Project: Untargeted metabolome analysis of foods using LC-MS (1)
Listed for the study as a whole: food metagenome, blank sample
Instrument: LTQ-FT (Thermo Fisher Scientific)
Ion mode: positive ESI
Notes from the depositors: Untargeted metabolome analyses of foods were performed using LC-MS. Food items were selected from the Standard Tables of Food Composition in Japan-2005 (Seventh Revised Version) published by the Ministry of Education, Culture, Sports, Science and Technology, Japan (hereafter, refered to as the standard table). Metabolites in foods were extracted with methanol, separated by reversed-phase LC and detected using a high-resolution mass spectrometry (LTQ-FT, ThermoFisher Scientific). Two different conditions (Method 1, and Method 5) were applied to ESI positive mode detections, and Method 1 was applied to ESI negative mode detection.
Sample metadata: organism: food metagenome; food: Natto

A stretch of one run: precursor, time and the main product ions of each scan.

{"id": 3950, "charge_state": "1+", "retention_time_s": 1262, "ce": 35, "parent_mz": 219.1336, "moz": [131.9386, 173.0148, 201.0873], "intensity": [42.9, 74.2, 100.0]}

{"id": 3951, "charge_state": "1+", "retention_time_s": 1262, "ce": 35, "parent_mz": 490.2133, "moz": [201.1081, 208.9352, 226.0621, 227.1047, 228.9776, 244.1182, 262.1133, 340.1363, 358.1300, 471.2558, 472.2534, 473.2684], "intensity": [11.7, 4.9, 6.4, 9.5, 32.4, 36.7, 58.1, 5.3, 100.0, 6.5, 30.4, 13.3]}

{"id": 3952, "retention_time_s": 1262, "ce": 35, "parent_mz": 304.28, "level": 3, "moz": [156.0519, 183.0984, 199.1327, 210.9246, 266.0959, 267.1996, 284.1146, 295.8760], "intensity": [12.1, 6.8, 10.1, 27.5, 5.3, 14.4, 100.0, 21.1]}

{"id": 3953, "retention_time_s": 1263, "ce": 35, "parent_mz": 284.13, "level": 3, "moz": [266.1495, 267.1880], "intensity": [52.6, 100.0]}

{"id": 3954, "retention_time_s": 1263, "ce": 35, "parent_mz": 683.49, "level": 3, "moz": [451.4463, 568.5532, 569.4727, 647.4614, 648.4227, 665.4354, 666.6395], "intensity": [7.8, 5.9, 4.7, 11.9, 4.8, 100.0, 13.1]}

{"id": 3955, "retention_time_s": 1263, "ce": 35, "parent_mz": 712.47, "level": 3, "moz": [244.5143, 355.3845, 433.3137, 451.3798, 452.4623, 469.3752, 486.3698, 566.3987, 695.4924], "intensity": [4.3, 9.9, 4.2, 20.7, 6.4, 100.0, 7.9, 7.2, 17.7]}

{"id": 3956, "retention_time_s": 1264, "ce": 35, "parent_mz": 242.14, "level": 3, "moz": [82.9176, 129.0826, 196.0980], "intensity": [8.9, 8.2, 100.0]}

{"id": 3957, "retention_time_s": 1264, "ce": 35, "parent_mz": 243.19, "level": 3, "moz": [131.9559, 197.1039, 224.9824], "intensity": [12.6, 100.0, 64.0]}

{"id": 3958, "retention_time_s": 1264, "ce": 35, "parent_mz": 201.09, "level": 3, "moz": [155.0708, 172.0032, 173.0371], "intensity": [9.0, 5.3, 100.0]}

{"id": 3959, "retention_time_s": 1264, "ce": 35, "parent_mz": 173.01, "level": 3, "moz": [85.9147, 86.9102, 116.9487, 127.9659, 143.1022, 156.1073], "intensity": [34.0, 100.0, 8.5, 53.9, 7.5, 4.0]}

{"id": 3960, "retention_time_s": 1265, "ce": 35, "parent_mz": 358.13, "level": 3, "moz": [201.1524, 229.0686, 330.0820, 340.1451], "intensity": [38.0, 100.0, 7.7, 6.9]}

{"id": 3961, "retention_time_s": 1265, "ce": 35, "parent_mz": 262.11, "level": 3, "moz": [244.0606], "intensity": [100.0]}

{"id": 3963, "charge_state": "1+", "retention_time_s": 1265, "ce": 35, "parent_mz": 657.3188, "moz": [244.1553, 396.3206, 414.2379, 511.2951, 639.2344, 640.2139], "intensity": [100.0, 7.1, 45.3, 8.8, 23.0, 12.3]}

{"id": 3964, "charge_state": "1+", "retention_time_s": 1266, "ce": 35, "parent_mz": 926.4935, "moz": [355.2661, 451.3369, 469.3871, 486.3327, 569.4156, 647.3652, 648.4217, 665.3717, 666.4922, 683.4955, 694.9399, 712.4184, 908.5062, 909.5245], "intensity": [15.0, 5.1, 12.0, 4.5, 7.7, 8.9, 5.3, 65.3, 12.4, 100.0, 4.3, 75.4, 35.5, 16.8]}

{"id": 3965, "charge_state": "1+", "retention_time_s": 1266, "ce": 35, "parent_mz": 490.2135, "moz": [201.1073, 226.0233, 227.0392, 229.0492, 244.1411, 262.1217, 340.2713, 358.1215, 471.3712, 472.2711, 473.2981], "intensity": [8.2, 8.3, 8.9, 30.0, 38.3, 59.8, 4.1, 100.0, 4.5, 24.9, 11.5]}

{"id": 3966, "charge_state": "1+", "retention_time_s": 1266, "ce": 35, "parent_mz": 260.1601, "moz": [242.1443, 243.0981], "intensity": [100.0, 83.3]}

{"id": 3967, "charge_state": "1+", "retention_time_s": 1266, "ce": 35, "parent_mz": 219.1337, "moz": [131.9625, 173.0265, 201.0163], "intensity": [37.4, 80.1, 100.0]}

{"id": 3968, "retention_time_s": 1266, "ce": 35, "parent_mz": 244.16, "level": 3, "moz": [129.9124, 146.9250, 226.1812, 227.1149], "intensity": [10.7, 100.0, 4.9, 89.1]}

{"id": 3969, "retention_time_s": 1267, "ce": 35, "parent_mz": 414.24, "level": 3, "moz": [186.9232, 200.1210, 215.0623, 257.9326, 268.1216, 286.1138, 303.0670, 315.2041, 343.1554, 367.8303, 396.2167, 397.2745], "intensity": [10.0, 24.0, 6.6, 4.9, 5.4, 51.9, 11.0, 17.5, 7.2, 8.1, 100.0, 17.5]}

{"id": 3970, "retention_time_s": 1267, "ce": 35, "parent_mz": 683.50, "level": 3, "moz": [451.3613, 469.3804, 647.4031, 665.4561, 666.5128], "intensity": [9.8, 4.5, 17.6, 100.0, 9.7]}

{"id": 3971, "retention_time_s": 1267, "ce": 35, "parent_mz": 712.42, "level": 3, "moz": [340.2627, 354.4429, 358.2132, 451.4380, 452.3428, 469.4224, 486.3224, 548.6447, 566.5809, 676.5120, 677.3646, 694.5202, 695.4468], "intensity": [5.8, 5.3, 12.5, 13.5, 10.3, 100.0, 25.3, 7.7, 11.5, 4.2, 4.1, 13.1, 23.2]}

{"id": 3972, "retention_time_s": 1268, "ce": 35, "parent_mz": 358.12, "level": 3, "moz": [201.1084, 229.0750, 330.0732, 340.1947], "intensity": [45.9, 100.0, 5.6, 9.5]}

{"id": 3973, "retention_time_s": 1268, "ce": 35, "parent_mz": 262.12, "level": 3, "moz": [244.0543], "intensity": [100.0]}

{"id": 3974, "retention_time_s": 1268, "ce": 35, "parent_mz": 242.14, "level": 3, "moz": [82.8793, 129.0197, 196.0830], "intensity": [9.2, 5.5, 100.0]}

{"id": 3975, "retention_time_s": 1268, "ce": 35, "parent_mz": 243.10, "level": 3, "moz": [131.9155, 196.2953, 197.0424, 225.0988], "intensity": [15.1, 9.7, 100.0, 66.6]}

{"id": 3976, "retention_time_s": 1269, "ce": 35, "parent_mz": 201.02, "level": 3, "moz": [155.0064, 172.9479], "intensity": [9.2, 100.0]}

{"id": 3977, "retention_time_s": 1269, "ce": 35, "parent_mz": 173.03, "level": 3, "moz": [85.9711, 86.9767, 116.9196, 127.9877, 143.1183, 156.0522], "intensity": [46.7, 100.0, 6.3, 67.3, 7.7, 8.8]}

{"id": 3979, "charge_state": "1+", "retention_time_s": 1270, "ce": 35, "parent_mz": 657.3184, "moz": [227.1728, 244.1256, 396.3625, 414.2438, 511.2628, 639.3008, 640.3939], "intensity": [4.4, 100.0, 5.9, 47.1, 11.2, 12.5, 14.3]}

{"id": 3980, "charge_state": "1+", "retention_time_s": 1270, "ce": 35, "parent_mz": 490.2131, "moz": [201.1087, 209.1136, 226.0123, 227.0928, 229.0722, 244.0330, 262.0226, 330.0407, 340.1685, 358.1025, 471.5143, 472.2494, 473.2482], "intensity": [11.0, 5.6, 9.0, 10.2, 39.2, 43.9, 65.0, 4.7, 5.6, 100.0, 8.0, 25.7, 13.5]}

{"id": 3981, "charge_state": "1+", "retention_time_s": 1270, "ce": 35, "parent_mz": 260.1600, "moz": [242.1546, 243.1391], "intensity": [100.0, 87.5]}

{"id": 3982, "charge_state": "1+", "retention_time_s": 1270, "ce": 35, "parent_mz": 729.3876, "moz": [457.3856, 483.3987, 484.3995, 501.4250, 685.4761, 711.5076, 712.5225], "intensity": [5.2, 18.9, 5.6, 100.0, 19.9, 17.3, 12.4]}

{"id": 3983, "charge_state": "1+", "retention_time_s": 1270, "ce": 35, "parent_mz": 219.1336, "moz": [131.9849, 173.0400, 201.0460], "intensity": [39.2, 76.5, 100.0]}

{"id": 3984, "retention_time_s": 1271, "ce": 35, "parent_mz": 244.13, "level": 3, "moz": [129.9996, 146.9915, 226.4771, 227.1656], "intensity": [11.6, 100.0, 13.6, 85.9]}

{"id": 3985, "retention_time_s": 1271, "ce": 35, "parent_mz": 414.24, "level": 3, "moz": [165.9246, 182.5420, 200.1040, 215.0272, 258.0202, 268.2747, 286.0942, 297.1218, 303.0011, 315.2000, 325.4898, 386.3286, 396.3159, 397.5062], "intensity": [5.4, 9.7, 49.5, 27.5, 6.0, 5.4, 93.8, 17.3, 5.9, 56.1, 4.2, 4.8, 100.0, 5.9]}

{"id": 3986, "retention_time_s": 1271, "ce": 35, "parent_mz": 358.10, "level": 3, "moz": [201.0930, 228.9881, 330.1623, 340.0440], "intensity": [53.3, 100.0, 10.6, 8.5]}

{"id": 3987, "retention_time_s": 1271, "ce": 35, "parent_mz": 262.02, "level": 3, "moz": [244.1408], "intensity": [100.0]}

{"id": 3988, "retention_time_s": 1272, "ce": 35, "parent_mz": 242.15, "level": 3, "moz": [82.9656, 129.0242, 196.0889, 224.1109], "intensity": [8.1, 5.9, 100.0, 4.6]}

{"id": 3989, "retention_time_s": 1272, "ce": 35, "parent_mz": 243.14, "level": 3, "moz": [132.0020, 197.0267, 225.0398], "intensity": [13.9, 100.0, 72.0]}

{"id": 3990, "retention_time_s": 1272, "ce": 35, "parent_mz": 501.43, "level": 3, "moz": [439.3972, 440.2367, 457.4055, 465.3689, 466.4144, 483.3321, 484.4204], "intensity": [6.6, 4.9, 15.0, 17.1, 12.2, 100.0, 33.5]}

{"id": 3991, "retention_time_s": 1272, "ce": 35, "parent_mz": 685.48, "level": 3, "moz": [312.3235, 423.4473, 439.6456, 440.4062, 457.2805, 477.3958, 508.5322, 525.4328, 537.6992, 590.5931, 650.5604, 667.4705, 668.4370], "intensity": [5.6, 8.0, 15.7, 9.2, 100.0, 12.6, 4.3, 7.8, 7.2, 11.8, 6.8, 13.9, 30.9]}

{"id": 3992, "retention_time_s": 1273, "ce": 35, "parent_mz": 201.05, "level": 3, "moz": [155.0507, 172.2135, 173.1053], "intensity": [6.6, 11.6, 100.0]}

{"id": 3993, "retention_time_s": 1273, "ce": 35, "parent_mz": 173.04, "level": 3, "moz": [86.0464, 86.9643, 116.9245, 128.0254, 143.0309, 156.0409], "intensity": [41.8, 100.0, 8.0, 56.9, 12.3, 5.9]}

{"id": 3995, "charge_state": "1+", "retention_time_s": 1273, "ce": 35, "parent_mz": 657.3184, "moz": [244.1245, 286.1786, 396.1942, 414.2416, 443.2790, 511.3111, 639.2945, 640.4111], "intensity": [100.0, 4.2, 9.7, 46.3, 4.4, 8.1, 20.3, 14.2]}

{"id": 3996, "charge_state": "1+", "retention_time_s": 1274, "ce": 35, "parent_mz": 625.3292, "moz": [267.2217, 397.3304, 470.2933, 589.4029, 607.3793, 608.3600], "intensity": [4.4, 6.9, 6.1, 4.3, 100.0, 4.0]}

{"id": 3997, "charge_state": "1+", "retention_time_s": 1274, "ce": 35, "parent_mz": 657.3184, "moz": [244.1316, 245.2101, 414.1882, 415.3007, 443.3172, 511.3236, 639.3112, 640.4136, 641.5163], "intensity": [100.0, 12.6, 40.4, 11.0, 4.5, 4.1, 13.3, 13.5, 4.4]}

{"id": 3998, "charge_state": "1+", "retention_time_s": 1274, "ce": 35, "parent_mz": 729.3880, "moz": [457.3209, 483.4465, 484.5015, 501.4632, 685.5640, 711.4527, 712.5502], "intensity": [5.5, 17.6, 4.8, 100.0, 16.0, 22.2, 19.2]}

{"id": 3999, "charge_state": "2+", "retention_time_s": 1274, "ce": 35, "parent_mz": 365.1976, "moz": [229.1264, 272.2733, 329.2560, 338.6468, 339.3136, 347.4377, 356.3752, 357.2604, 373.2845, 440.2450, 501.3934, 598.4957, 616.3561, 617.4149], "intensity": [4.5, 12.3, 4.6, 8.0, 10.2, 30.8, 100.0, 19.1, 23.4, 4.4, 15.4, 4.9, 44.1, 5.3]}

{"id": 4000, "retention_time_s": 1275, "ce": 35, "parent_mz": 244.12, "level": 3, "moz": [128.9478, 129.9798, 146.9618, 226.2198, 227.0649], "intensity": [4.7, 13.5, 85.0, 15.3, 100.0]}

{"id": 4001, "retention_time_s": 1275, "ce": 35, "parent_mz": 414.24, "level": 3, "moz": [169.2849, 187.0853, 200.1861, 215.0188, 257.9087, 267.9477, 285.2593, 286.1165, 297.3766, 315.2632, 327.2595, 368.3784, 386.2586, 396.1770, 397.2336], "intensity": [4.5, 14.6, 27.4, 47.3, 7.8, 18.5, 5.5, 46.6, 5.3, 25.1, 4.9, 6.3, 21.9, 100.0, 25.1]}

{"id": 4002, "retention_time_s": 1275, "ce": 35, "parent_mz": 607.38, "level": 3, "moz": [242.0728, 248.1312, 249.1216, 266.1069, 267.2108, 284.1540, 324.0180, 341.0071, 348.0565, 361.2512, 397.3227, 443.3503, 452.4100, 461.3044, 479.4156, 545.3245, 561.3582, 562.4203, 563.3937, 571.4586, 589.3836, 590.3357], "intensity": [7.9, 11.0, 11.5, 14.1, 35.0, 8.3, 15.0, 5.3, 8.8, 7.0, 31.0, 8.8, 10.6, 5.1, 5.7, 12.4, 18.4, 16.2, 5.4, 7.8, 100.0, 48.5]}

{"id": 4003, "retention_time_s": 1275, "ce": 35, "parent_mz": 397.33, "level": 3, "moz": [155.9905, 190.7245, 242.0965, 291.4657, 362.4881, 379.4010, 380.4200], "intensity": [100.0, 20.3, 12.4, 10.0, 14.3, 6.3, 29.2]}

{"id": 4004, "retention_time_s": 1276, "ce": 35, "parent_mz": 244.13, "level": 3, "moz": [129.3597, 130.0388, 146.9606, 198.2990, 226.1406, 227.1007], "intensity": [4.6, 6.2, 93.8, 4.6, 13.4, 100.0]}

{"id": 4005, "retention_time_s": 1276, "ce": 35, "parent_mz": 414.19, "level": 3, "moz": [146.8636, 182.9525, 187.0347, 199.9884, 215.0153, 227.2842, 228.1586, 240.2615, 286.2668, 300.0362, 303.1800, 315.1133, 351.4335, 369.5943, 379.3978, 386.2633, 396.2295, 397.2468], "intensity": [5.0, 4.0, 14.9, 34.6, 24.5, 7.1, 5.3, 6.6, 32.8, 6.5, 9.7, 36.4, 5.9, 8.3, 7.1, 12.5, 100.0, 7.9]}

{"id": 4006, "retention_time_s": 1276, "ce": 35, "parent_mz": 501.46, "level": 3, "moz": [439.4266, 457.3513, 465.3918, 466.4167, 483.3657, 484.3275], "intensity": [8.6, 20.0, 18.4, 10.2, 100.0, 30.8]}

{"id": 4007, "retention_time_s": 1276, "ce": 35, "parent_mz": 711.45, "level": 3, "moz": [310.0866, 405.2922, 465.3986, 466.2297, 483.3257, 501.4280, 520.3876, 531.6306, 536.9454, 580.3873, 581.3660, 599.5826, 625.7111, 650.5823, 667.4578, 668.4678, 675.5075, 676.6496, 683.2945, 693.4788, 694.3878, 695.4781], "intensity": [6.7, 8.5, 19.8, 9.1, 85.1, 17.8, 16.9, 12.1, 17.5, 12.6, 22.9, 12.0, 6.5, 8.9, 89.2, 29.4, 6.0, 8.1, 9.4, 100.0, 78.6, 46.9]}

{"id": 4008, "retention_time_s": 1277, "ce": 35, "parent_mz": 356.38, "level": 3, "moz": [229.1472, 272.2663, 333.6590, 338.6428, 339.3525, 347.4740, 348.2070], "intensity": [5.5, 18.7, 10.6, 21.2, 6.0, 100.0, 5.5]}

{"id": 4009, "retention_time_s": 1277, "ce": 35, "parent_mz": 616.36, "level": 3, "moz": [483.4278, 484.3091, 501.4018, 572.3379, 598.3871, 599.3797], "intensity": [11.7, 7.3, 100.0, 5.0, 5.7, 17.3]}

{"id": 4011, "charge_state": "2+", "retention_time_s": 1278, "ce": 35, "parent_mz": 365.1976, "moz": [272.2504, 329.1874, 339.0831, 347.4751, 356.3916, 357.3128, 373.2740, 440.2027, 501.4275, 598.4954, 616.3732, 617.4496], "intensity": [11.4, 4.1, 12.7, 30.8, 100.0, 12.3, 23.1, 7.3, 14.1, 4.7, 38.2, 5.7]}

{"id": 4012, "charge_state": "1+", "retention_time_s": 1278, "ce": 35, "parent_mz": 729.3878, "moz": [457.4001, 483.3655, 484.4882, 501.4298, 685.3990, 711.4487, 712.4688], "intensity": [5.8, 16.9, 6.3, 100.0, 15.3, 21.0, 19.6]}

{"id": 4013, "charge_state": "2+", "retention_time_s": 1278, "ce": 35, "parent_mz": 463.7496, "moz": [356.7831, 454.8202, 712.4551], "intensity": [100.0, 6.7, 13.1]}
